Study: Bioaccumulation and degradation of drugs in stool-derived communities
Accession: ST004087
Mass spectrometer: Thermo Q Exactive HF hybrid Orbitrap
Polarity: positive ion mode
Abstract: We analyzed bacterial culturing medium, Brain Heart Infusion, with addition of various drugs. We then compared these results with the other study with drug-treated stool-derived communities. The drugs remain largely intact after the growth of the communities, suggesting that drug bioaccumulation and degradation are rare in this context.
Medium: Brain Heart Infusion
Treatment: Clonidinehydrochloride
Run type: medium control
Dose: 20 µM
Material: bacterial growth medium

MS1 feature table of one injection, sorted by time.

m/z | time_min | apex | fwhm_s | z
409.1821 | 2.63 | 7.3e5 | 2 | -
112.0997 | 2.63 | 7.2e5 | 2 | -
408.1980 | 2.63 | 7.1e5 | 4 | -
520.2976 | 2.63 | 6.8e5 | 2 | -
256.1291 | 2.63 | 6.0e5 | 3 | -
513.3030 | 2.63 | 5.7e5 | 3 | -
65.2865 | 2.63 | 5.4e5 | 2 | -
272.1243 | 2.63 | 4.5e5 | 2 | -
435.2711 | 2.63 | 3.8e5 | 6 | -
663.3825 | 2.63 | 3.5e5 | 2 | -
784.9376 | 2.63 | 3.4e5 | 2 | -
290.1710 | 2.64 | 4.6e6 | 5 | -
279.1373 | 2.64 | 4.4e6 | 2 | -
856.4411 | 2.64 | 4.4e6 | 2 | 1
320.1816 | 2.64 | 4.2e6 | 4 | 1
303.1452 | 2.64 | 3.7e6 | 2 | 1
277.0853 | 2.64 | 3.0e6 | 2 | -
518.2456 | 2.64 | 1.2e6 | 2 | -
761.4360 | 2.64 | 1.0e6 | 2 | 2
878.4226 | 2.64 | 8.1e5 | 2 | -
329.1455 | 2.64 | 6.1e5 | 2 | -
484.3245 | 2.64 | 5.3e5 | 3 | -
534.2591 | 2.64 | 5.0e5 | 2 | -
626.8694 | 2.64 | 5.0e5 | 2 | -
444.2087 | 2.64 | 4.2e5 | 3 | -
331.1612 | 2.64 | 4.1e5 | 2 | -
171.1128 | 2.64 | 4.0e5 | 6 | -
376.1538 | 2.64 | 3.9e5 | 3 | -
294.1005 | 2.64 | 3.3e5 | 4 | -
578.2852 | 2.64 | 2.6e6 | 2 | 1
436.2166 | 2.64 | 1.5e6 | 7 | -
280.0905 | 2.64 | 1.4e6 | 2 | -
171.0764 | 2.64 | 1.0e6 | 3 | -
476.2351 | 2.64 | 8.2e5 | 2 | -
265.1218 | 2.64 | 7.5e5 | 2 | -
393.2495 | 2.64 | 6.3e5 | 2 | -
280.1296 | 2.64 | 5.1e5 | 3 | -
276.1191 | 2.64 | 4.8e5 | 2 | -
145.0972 | 2.64 | 4.5e5 | 2 | -
848.9291 | 2.64 | 4.2e5 | 2 | 2
367.1709 | 2.64 | 4.1e5 | 3 | -
173.1286 | 2.64 | 3.8e5 | 9 | -
220.1310 | 2.64 | 3.6e5 | 2 | -
237.0903 | 2.65 | 3.8e6 | 2 | -
337.6791 | 2.65 | 1.9e6 | 2 | 2
504.2461 | 2.65 | 1.6e6 | 3 | 1
433.1929 | 2.65 | 9.9e5 | 2 | -
259.1290 | 2.65 | 9.9e5 | 4 | -
239.1502 | 2.65 | 9.0e5 | 3 | -
341.1820 | 2.65 | 8.4e5 | 2 | -
447.2276 | 2.65 | 8.2e5 | 3 | -
74.9268 | 2.65 | 7.2e5 | 3 | -
104.5818 | 2.65 | 6.9e5 | 5 | -
340.1981 | 2.65 | 5.6e5 | 2 | -
400.1978 | 2.65 | 5.4e5 | 2 | -
517.2623 | 2.65 | 5.0e5 | 2 | -
228.0979 | 2.65 | 4.3e5 | 5 | -
342.1553 | 2.65 | 4.3e5 | 2 | -
107.0610 | 2.65 | 4.3e5 | 2 | -
126.0915 | 2.65 | 4.3e5 | 2 | -
310.6690 | 2.65 | 4.3e5 | 5 | -
466.2070 | 2.65 | 4.1e5 | 2 | -
385.0733 | 2.65 | 4.0e5 | 2 | -
355.1608 | 2.65 | 4.0e5 | 2 | -
74.9282 | 2.65 | 4.0e5 | 2 | -
340.1613 | 2.65 | 3.7e5 | 2 | -
168.5849 | 2.65 | 3.4e5 | 2 | -
465.2013 | 2.65 | 3.3e5 | 2 | -
543.3143 | 2.65 | 3.2e5 | 4 | -
201.0870 | 2.65 | 3.2e5 | 2 | -
239.1026 | 2.66 | 4.1e6 | 4 | 1
130.0864 | 2.66 | 3.6e6 | 2 | -
112.0759 | 2.66 | 2.6e6 | 2 | -
347.1560 | 2.66 | 2.0e6 | 2 | -
528.2663 | 2.66 | 1.9e6 | 2 | -
158.0812 | 2.66 | 1.8e6 | 2 | -
559.3207 | 2.66 | 1.3e6 | 2 | -
391.2302 | 2.66 | 1.2e6 | 2 | -
194.1651 | 2.66 | 1.1e6 | 2 | -
198.0737 | 2.66 | 9.8e5 | 3 | -
216.0980 | 2.66 | 9.7e5 | 2 | -
254.1862 | 2.66 | 9.6e5 | 2 | -
164.0918 | 2.66 | 8.3e5 | 4 | -
445.2293 | 2.66 | 6.6e5 | 4 | -
277.1589 | 2.66 | 6.6e5 | 4 | -
234.1448 | 2.66 | 6.5e5 | 2 | -
65.0394 | 2.66 | 6.0e5 | 3 | -
403.2188 | 2.66 | 5.7e5 | 10 | -
519.3138 | 2.66 | 5.5e5 | 2 | -
114.1028 | 2.66 | 4.9e5 | 4 | -
265.0586 | 2.66 | 4.7e5 | 2 | -
65.0405 | 2.66 | 4.4e5 | 2 | -
123.0554 | 2.66 | 4.0e5 | 26 | -
272.1718 | 2.66 | 4.0e5 | 2 | -
308.1605 | 2.66 | 3.9e5 | 2 | -
687.4030 | 2.66 | 3.7e5 | 2 | -
269.1244 | 2.66 | 3.3e5 | 2 | -
159.0765 | 2.66 | 3.2e5 | 2 | -
75.0384 | 2.66 | 3.2e5 | 2 | -
440.2504 | 2.66 | 4.4e6 | 3 | 1
331.1977 | 2.66 | 3.9e6 | 3 | 1
133.0739 | 2.66 | 1.8e6 | 2 | -
128.0707 | 2.66 | 1.2e6 | 9 | -
350.1381 | 2.66 | 1.1e6 | 2 | -
852.4967 | 2.66 | 8.2e5 | 2 | -
300.1668 | 2.66 | 6.3e5 | 2 | -
114.0665 | 2.66 | 5.8e5 | 3 | -
111.0443 | 2.66 | 4.9e5 | 3 | -
315.1555 | 2.66 | 4.5e5 | 5 | -
350.1747 | 2.66 | 4.5e5 | 2 | -
318.1297 | 2.66 | 4.3e5 | 2 | -
472.3243 | 2.66 | 3.4e5 | 4 | -
557.2750 | 2.66 | 3.3e5 | 2 | -
267.1088 | 2.67 | 4.3e6 | 2 | 1
619.3277 | 2.67 | 2.2e6 | 4 | 1
264.1015 | 2.67 | 1.7e6 | 2 | -
458.2611 | 2.67 | 1.6e6 | 3 | 1
91.0524 | 2.67 | 1.3e6 | 2 | -
310.1673 | 2.67 | 1.0e6 | 5 | -
374.1382 | 2.67 | 9.9e5 | 3 | -
131.0817 | 2.67 | 6.9e5 | 2 | -
342.2138 | 2.67 | 6.5e5 | 4 | -
464.2144 | 2.67 | 6.5e5 | 2 | -
407.2655 | 2.67 | 6.3e5 | 3 | -
433.2292 | 2.67 | 6.0e5 | 7 | -
255.1452 | 2.67 | 5.5e5 | 2 | -
215.1026 | 2.67 | 5.4e5 | 8 | -
254.1114 | 2.67 | 5.3e5 | 2 | -
69.8116 | 2.67 | 4.3e5 | 2 | -
86.0459 | 2.67 | 3.3e5 | 2 | -
359.2654 | 2.68 | 3.6e6 | 4 | 1
198.0874 | 2.68 | 3.5e6 | 2 | -
527.2466 | 2.68 | 2.7e6 | 2 | -
279.1011 | 2.68 | 2.6e6 | 2 | -
281.1134 | 2.68 | 2.6e6 | 2 | 1
465.2822 | 2.68 | 1.7e6 | 3 | 1
401.2034 | 2.68 | 1.7e6 | 3 | -
366.1639 | 2.68 | 1.3e6 | 2 | -
488.2721 | 2.68 | 1.2e6 | 2 | -
340.1500 | 2.68 | 8.3e5 | 3 | -
201.1234 | 2.68 | 8.0e5 | 5 | -
531.2772 | 2.68 | 7.9e5 | 2 | -
427.7557 | 2.68 | 7.6e5 | 2 | -
423.2351 | 2.68 | 6.8e5 | 2 | -
314.1711 | 2.68 | 5.9e5 | 5 | -
275.1240 | 2.68 | 5.6e5 | 4 | -
767.3574 | 2.68 | 4.9e5 | 2 | -
387.1880 | 2.68 | 4.9e5 | 3 | -
86.0443 | 2.68 | 4.6e5 | 3 | -
110.0603 | 2.68 | 4.4e5 | 4 | -
500.2715 | 2.68 | 4.0e5 | 6 | -
327.0082 | 2.68 | 3.9e5 | 16 | -
129.0551 | 2.68 | 3.6e5 | 4 | -
577.2894 | 2.68 | 3.4e5 | 2 | -
370.1602 | 2.68 | 3.3e5 | 2 | -
306.1660 | 2.68 | 3.9e6 | 3 | 1
373.2810 | 2.68 | 2.9e6 | 4 | 1
562.2540 | 2.68 | 1.7e6 | 2 | -
157.0609 | 2.68 | 1.7e6 | 3 | -
262.1287 | 2.68 | 1.5e6 | 4 | -
230.1138 | 2.68 | 1.3e6 | 2 | -
195.1130 | 2.68 | 1.0e6 | 2 | -
333.1406 | 2.68 | 8.8e5 | 2 | -
589.3191 | 2.68 | 7.9e5 | 2 | -
266.1599 | 2.68 | 6.1e5 | 2 | -
308.1273 | 2.68 | 4.2e5 | 5 | -
242.6658 | 2.68 | 3.4e5 | 4 | -
268.1269 | 2.69 | 1.6e6 | 2 | -
233.1497 | 2.69 | 1.5e6 | 3 | -
546.2769 | 2.69 | 1.4e6 | 2 | 1
388.1352 | 2.69 | 1.1e6 | 2 | -
133.0609 | 2.69 | 9.7e5 | 3 | -
527.2819 | 2.69 | 9.2e5 | 4 | -
382.2450 | 2.69 | 8.8e5 | 2 | -
325.1493 | 2.69 | 8.1e5 | 4 | -
491.2833 | 2.69 | 7.4e5 | 2 | -
499.2881 | 2.69 | 6.9e5 | 2 | -
291.1552 | 2.69 | 5.6e5 | 2 | -
857.4244 | 2.69 | 5.2e5 | 3 | -
316.1774 | 2.69 | 4.6e5 | 2 | -
524.2470 | 2.69 | 4.6e5 | 2 | -
242.1136 | 2.69 | 4.6e5 | 2 | -
245.0969 | 2.69 | 4.1e5 | 4 | -
485.2719 | 2.69 | 4.0e5 | 8 | -
382.1608 | 2.69 | 3.3e5 | 4 | -
290.1711 | 2.70 | 4.2e6 | 2 | 1
497.2721 | 2.70 | 4.1e6 | 3 | 1
528.2304 | 2.70 | 3.0e6 | 2 | -
423.1979 | 2.70 | 2.0e6 | 3 | -
280.2021 | 2.70 | 1.8e6 | 2 | -
277.1395 | 2.70 | 1.7e6 | 5 | -
374.2035 | 2.70 | 1.6e6 | 2 | -
271.1290 | 2.70 | 1.5e6 | 2 | -
118.0614 | 2.70 | 1.5e6 | 2 | -
576.2863 | 2.70 | 1.4e6 | 4 | -
276.1379 | 2.70 | 8.6e5 | 2 | -
415.2191 | 2.70 | 8.5e5 | 4 | -
472.2396 | 2.70 | 8.3e5 | 5 | -
462.2563 | 2.70 | 7.0e5 | 2 | -
508.2396 | 2.70 | 6.8e5 | 3 | -
385.2081 | 2.70 | 6.5e5 | 4 | -
425.2509 | 2.70 | 5.8e5 | 4 | -
270.1578 | 2.70 | 5.7e5 | 4 | -
61.5356 | 2.70 | 5.7e5 | 2 | -
540.3170 | 2.70 | 5.3e5 | 4 | -
388.2074 | 2.70 | 5.0e5 | 5 | -
459.2451 | 2.70 | 4.8e5 | 8 | -
239.1138 | 2.70 | 4.2e5 | 5 | -
61.5365 | 2.70 | 3.9e5 | 2 | -
563.3036 | 2.70 | 3.7e5 | 3 | -
615.3330 | 2.70 | 3.6e5 | 5 | -
660.3560 | 2.70 | 3.3e5 | 3 | -
83.0608 | 2.70 | 2.3e6 | 2 | -
363.1513 | 2.70 | 9.2e5 | 2 | -
530.2941 | 2.70 | 8.1e5 | 2 | -
67.2895 | 2.70 | 7.9e5 | 2 | -
492.2665 | 2.70 | 7.5e5 | 3 | -
418.2294 | 2.70 | 6.2e5 | 5 | -
199.1078 | 2.70 | 6.1e5 | 2 | -
337.1994 | 2.70 | 5.7e5 | 3 | -
67.2906 | 2.70 | 5.5e5 | 2 | -
148.0605 | 2.70 | 5.5e5 | 3 | -
372.1880 | 2.70 | 5.5e5 | 2 | -
432.2456 | 2.70 | 4.7e5 | 4 | -
458.3087 | 2.70 | 4.6e5 | 8 | -
273.1446 | 2.70 | 4.0e5 | 12 | -
465.2190 | 2.70 | 3.7e5 | 3 | -
315.1662 | 2.71 | 3.8e6 | 2 | 1
755.3938 | 2.71 | 3.1e6 | 2 | 1
214.1186 | 2.71 | 2.0e6 | 2 | -
278.1167 | 2.71 | 1.6e6 | 2 | -
362.1922 | 2.71 | 1.4e6 | 9 | -
646.3402 | 2.71 | 1.2e6 | 2 | -
391.2189 | 2.71 | 7.7e5 | 3 | -
121.0627 | 2.71 | 7.4e5 | 2 | -
244.1657 | 2.71 | 7.1e5 | 2 | -
360.1875 | 2.71 | 6.8e5 | 3 | -
460.2401 | 2.71 | 6.6e5 | 6 | -
892.4457 | 2.71 | 6.6e5 | 2 | 2
206.1024 | 2.71 | 5.1e5 | 2 | -
565.2616 | 2.71 | 5.0e5 | 4 | -
671.3514 | 2.71 | 4.8e5 | 2 | -
251.1141 | 2.71 | 4.8e5 | 3 | -
210.0433 | 2.71 | 4.3e5 | 2 | -
672.3552 | 2.71 | 4.2e5 | 2 | -
336.1585 | 2.71 | 4.2e5 | 4 | -
503.2827 | 2.71 | 4.0e5 | 4 | -
98.0604 | 2.71 | 3.7e5 | 2 | -
478.2504 | 2.71 | 3.7e5 | 2 | -
337.1495 | 2.71 | 3.7e5 | 3 | -
61.7816 | 2.71 | 3.5e5 | 6 | -
367.1975 | 2.71 | 3.5e5 | 3 | -
443.2254 | 2.71 | 3.3e5 | 2 | -
466.2274 | 2.72 | 3.8e6 | 3 | 1
456.3182 | 2.72 | 1.9e6 | 4 | 1
333.1766 | 2.72 | 1.8e6 | 5 | -
84.0448 | 2.72 | 1.7e6 | 2 | -
311.1236 | 2.72 | 1.6e6 | 2 | -
381.1871 | 2.72 | 1.5e6 | 3 | -
635.2843 | 2.72 | 1.2e6 | 4 | 1
373.2560 | 2.72 | 1.1e6 | 2 | -
513.3396 | 2.72 | 1.0e6 | 2 | -
112.0508 | 2.72 | 9.7e5 | 2 | -
665.3138 | 2.72 | 8.0e5 | 2 | -
377.2033 | 2.72 | 8.0e5 | 5 | -
879.4571 | 2.72 | 7.7e5 | 2 | -
506.2340 | 2.72 | 7.5e5 | 3 | -
419.2135 | 2.72 | 7.3e5 | 9 | -
419.2429 | 2.72 | 6.9e5 | 3 | -
404.2139 | 2.72 | 6.6e5 | 2 | -
529.2978 | 2.72 | 6.0e5 | 3 | -
330.1661 | 2.72 | 4.7e5 | 3 | -
336.1792 | 2.72 | 4.4e5 | 2 | -
443.7550 | 2.72 | 4.2e5 | 2 | -
586.3198 | 2.72 | 3.8e5 | 4 | -
399.2238 | 2.72 | 3.8e5 | 2 | -
286.1762 | 2.72 | 3.6e5 | 5 | -
278.1240 | 2.72 | 3.4e5 | 4 | -
504.2663 | 2.72 | 3.2e5 | 3 | -
257.1608 | 2.72 | 4.5e6 | 2 | 1
276.1554 | 2.72 | 4.2e6 | 2 | -
304.1504 | 2.72 | 3.9e6 | 3 | 1
348.1767 | 2.72 | 3.4e6 | 4 | 1
184.0717 | 2.72 | 2.9e6 | 2 | -
343.1977 | 2.72 | 2.3e6 | 12 | 1
359.1925 | 2.72 | 1.3e6 | 3 | -
337.1606 | 2.72 | 1.2e6 | 3 | -
288.1555 | 2.72 | 1.1e6 | 2 | -
545.2362 | 2.72 | 9.5e5 | 2 | 1
421.2559 | 2.72 | 8.1e5 | 2 | -
296.1241 | 2.72 | 7.4e5 | 2 | -
297.1082 | 2.72 | 6.8e5 | 2 | -
272.1241 | 2.72 | 6.6e5 | 2 | -
835.4165 | 2.72 | 6.0e5 | 2 | -
143.0816 | 2.72 | 5.8e5 | 2 | -
393.1783 | 2.72 | 5.7e5 | 2 | -
260.1244 | 2.72 | 5.5e5 | 3 | -
577.3345 | 2.72 | 4.5e5 | 4 | -
259.1407 | 2.72 | 4.1e5 | 2 | -
461.2240 | 2.72 | 3.7e5 | 4 | -
111.0597 | 2.72 | 3.6e5 | 2 | -
775.3982 | 2.72 | 3.4e5 | 2 | -
438.2353 | 2.72 | 3.4e5 | 4 | -
390.1870 | 2.73 | 3.5e6 | 3 | 1
571.3087 | 2.73 | 2.3e6 | 2 | 1
244.6471 | 2.73 | 2.2e6 | 3 | -
488.2875 | 2.73 | 1.7e6 | 2 | -
95.0607 | 2.73 | 1.6e6 | 3 | -
134.0812 | 2.73 | 1.4e6 | 2 | -
422.2134 | 2.73 | 1.4e6 | 3 | -
868.4046 | 2.73 | 1.2e6 | 2 | -
361.2082 | 2.73 | 9.6e5 | 10 | -
515.2829 | 2.73 | 8.8e5 | 5 | -
284.1969 | 2.73 | 8.4e5 | 2 | -
409.2191 | 2.73 | 8.1e5 | 2 | -
413.2027 | 2.73 | 7.4e5 | 3 | -
430.3023 | 2.73 | 7.0e5 | 11 | -
609.2280 | 2.73 | 6.7e5 | 2 | -
152.0567 | 2.73 | 5.9e5 | 2 | -
212.1030 | 2.73 | 5.5e5 | 11 | -
274.1517 | 2.73 | 4.9e5 | 5 | -
193.1316 | 2.73 | 4.6e5 | 4 | -
227.1390 | 2.73 | 4.6e5 | 3 | -
354.2134 | 2.73 | 4.5e5 | 2 | -
321.1853 | 2.73 | 3.5e5 | 2 | -
295.1401 | 2.73 | 3.4e5 | 2 | -
430.2296 | 2.74 | 4.0e6 | 3 | 1
528.2662 | 2.74 | 2.1e6 | 4 | 1
450.2560 | 2.74 | 1.8e6 | 3 | 1
662.3255 | 2.74 | 1.5e6 | 4 | 1
345.1764 | 2.74 | 1.2e6 | 4 | -
458.2244 | 2.74 | 1.1e6 | 2 | -
559.3273 | 2.74 | 1.1e6 | 4 | -
282.1813 | 2.74 | 7.7e5 | 2 | -
471.2564 | 2.74 | 6.3e5 | 6 | -
387.1509 | 2.74 | 5.9e5 | 2 | -
338.1350 | 2.74 | 5.8e5 | 2 | -
357.1770 | 2.74 | 3.2e6 | 2 | 1
91.5521 | 2.74 | 2.2e6 | 2 | -
110.0715 | 2.74 | 1.9e6 | 3 | -
91.5540 | 2.74 | 1.5e6 | 3 | -
212.1757 | 2.74 | 1.5e6 | 2 | -
251.1502 | 2.74 | 1.4e6 | 3 | -
516.2665 | 2.74 | 7.3e5 | 3 | -
386.2034 | 2.74 | 7.1e5 | 3 | -
474.2561 | 2.74 | 5.1e5 | 11 | -
269.1244 | 2.74 | 4.9e5 | 4 | -
223.1555 | 2.74 | 4.4e5 | 3 | -
224.1128 | 2.74 | 4.3e5 | 4 | -
472.2043 | 2.74 | 4.2e5 | 3 | -
91.8030 | 2.74 | 4.0e5 | 2 | -
476.2622 | 2.74 | 3.7e5 | 2 | -
424.1926 | 2.74 | 3.7e5 | 2 | -
302.1455 | 2.74 | 3.5e5 | 2 | -
310.1399 | 2.75 | 3.0e6 | 2 | -
157.0972 | 2.75 | 1.8e6 | 2 | -
595.3199 | 2.75 | 1.7e6 | 2 | -
478.2298 | 2.75 | 1.5e6 | 2 | -
129.1023 | 2.75 | 1.4e6 | 2 | -
316.1504 | 2.75 | 1.3e6 | 2 | -
275.1351 | 2.75 | 1.1e6 | 2 | -
393.2496 | 2.75 | 9.4e5 | 3 | -
218.1136 | 2.75 | 9.0e5 | 4 | -
64.7019 | 2.75 | 7.6e5 | 2 | -
284.1219 | 2.75 | 7.2e5 | 2 | -
158.1176 | 2.75 | 6.8e5 | 15 | -
295.2492 | 2.75 | 6.6e5 | 2 | -
496.7618 | 2.75 | 5.7e5 | 2 | -
474.3289 | 2.75 | 5.4e5 | 2 | -
322.1431 | 2.75 | 5.1e5 | 3 | -
638.4234 | 2.75 | 4.1e5 | 4 | -
388.1951 | 2.75 | 4.1e5 | 2 | -
291.6659 | 2.75 | 4.1e5 | 2 | -
319.7155 | 2.75 | 3.8e5 | 2 | -
234.1237 | 2.75 | 3.7e5 | 2 | -
377.2218 | 2.75 | 3.5e5 | 2 | -
359.2653 | 2.76 | 4.1e6 | 3 | 1
573.3144 | 2.76 | 2.3e6 | 2 | 1
231.1107 | 2.76 | 2.1e6 | 2 | -
263.1139 | 2.76 | 1.7e6 | 2 | -
416.2866 | 2.76 | 1.4e6 | 4 | 1
375.2389 | 2.76 | 1.3e6 | 2 | -
543.2771 | 2.76 | 1.0e6 | 3 | 1
328.1978 | 2.76 | 1.0e6 | 2 | -
179.1284 | 2.76 | 1.0e6 | 3 | -
562.2721 | 2.76 | 9.5e5 | 2 | -
326.1348 | 2.76 | 6.9e5 | 2 | -
279.1451 | 2.76 | 6.8e5 | 2 | -
654.8623 | 2.76 | 5.7e5 | 2 | -
242.1248 | 2.76 | 5.6e5 | 2 | -
288.1664 | 2.76 | 5.3e5 | 3 | -
484.2654 | 2.76 | 5.3e5 | 2 | 2
235.1190 | 2.76 | 4.9e5 | 12 | -
661.2860 | 2.76 | 4.8e5 | 2 | -
265.1296 | 2.76 | 4.8e5 | 2 | -
490.2509 | 2.76 | 4.1e5 | 4 | -
300.1555 | 2.76 | 3.4e5 | 8 | -
336.2281 | 2.76 | 3.3e6 | 2 | 1
374.6886 | 2.76 | 3.0e6 | 2 | -
142.0975 | 2.76 | 3.0e6 | 2 | -
